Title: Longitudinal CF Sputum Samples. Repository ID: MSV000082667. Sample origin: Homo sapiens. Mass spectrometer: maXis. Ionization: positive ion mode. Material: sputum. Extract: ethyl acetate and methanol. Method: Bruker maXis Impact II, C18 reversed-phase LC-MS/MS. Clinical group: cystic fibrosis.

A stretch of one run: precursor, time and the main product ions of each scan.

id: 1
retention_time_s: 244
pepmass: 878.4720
mzs: [279.1335,280.1395,557.3046,458.2408,835.4276,872.7911,836.4329,459.2380,876.4512,872.4482]
intensities: [100,27,26,26,25,24,21,20,14,13]

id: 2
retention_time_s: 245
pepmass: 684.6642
mzs: [684.6636,670.3272,314.1718,427.2504,296.1578,669.9843,215.1367,640.2866,670.9934,579.2754]
intensities: [100,24,22,21,19,18,18,16,14,14]

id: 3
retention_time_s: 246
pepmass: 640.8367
mzs: [263.1390,229.1524,585.2968,300.1617,120.0829,348.6859,129.1026,261.1169,226.1125,533.3022]
intensities: [100,37,17,16,13,13,12,12,10,10]

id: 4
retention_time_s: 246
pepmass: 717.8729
mzs: [263.1384,264.1421,323.1738,243.1386,473.2257,585.3050,586.3219,426.2224,215.1400,231.1727]
intensities: [100,24,19,9,9,8,8,8,7,7]

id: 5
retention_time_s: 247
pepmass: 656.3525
mzs: [120.0825,377.1433,654.3130,229.1161,342.2014,229.1514,279.1334,571.2964,458.2354,203.1405]
intensities: [100,92,53,39,39,38,37,34,34,32]

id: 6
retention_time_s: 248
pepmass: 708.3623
mzs: [415.2557,562.3195,231.1704,705.3662,120.0847,430.1529,640.8179,584.2797,641.3079,563.3192]
intensities: [100,86,60,39,38,34,28,26,25,20]

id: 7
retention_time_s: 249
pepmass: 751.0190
mzs: [232.1311,672.8155,681.3085,620.2509,582.2845,458.2403,705.7012,591.4452,490.2604,263.1341]
intensities: [100,55,43,36,31,28,28,28,27,27]

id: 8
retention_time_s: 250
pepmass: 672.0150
mzs: [263.1397,323.1720,533.3112,669.2999,585.3090,245.1322,471.2467,231.1665,215.1352,462.2722]
intensities: [100,68,20,20,19,18,18,16,16,15]

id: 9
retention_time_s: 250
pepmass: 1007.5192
mzs: [585.2997,1007.5204,1005.5380,586.3070,263.1384,1005.4283,579.2953,656.3328,610.3091,758.7847]
intensities: [100,46,25,25,23,16,14,14,12,11]

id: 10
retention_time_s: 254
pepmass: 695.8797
mzs: [428.2123,357.1761,258.1068,527.2796,393.2500,265.1499,329.1809,613.3361,166.0893,506.3380]
intensities: [100,66,57,47,34,27,25,23,19,17]

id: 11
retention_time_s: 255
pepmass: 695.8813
mzs: [357.1757,258.1081,428.2123,265.1520,393.2515,527.2819,240.0964,166.0869,129.1043,358.1751]
intensities: [100,97,87,46,44,39,34,31,22,22]

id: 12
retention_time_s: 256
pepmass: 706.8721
mzs: [706.8723,428.2139,357.1752,258.1075,393.2480,427.2048,527.2817,265.1579,129.1035,564.3077]
intensities: [100,71,64,34,26,20,19,18,18,17]
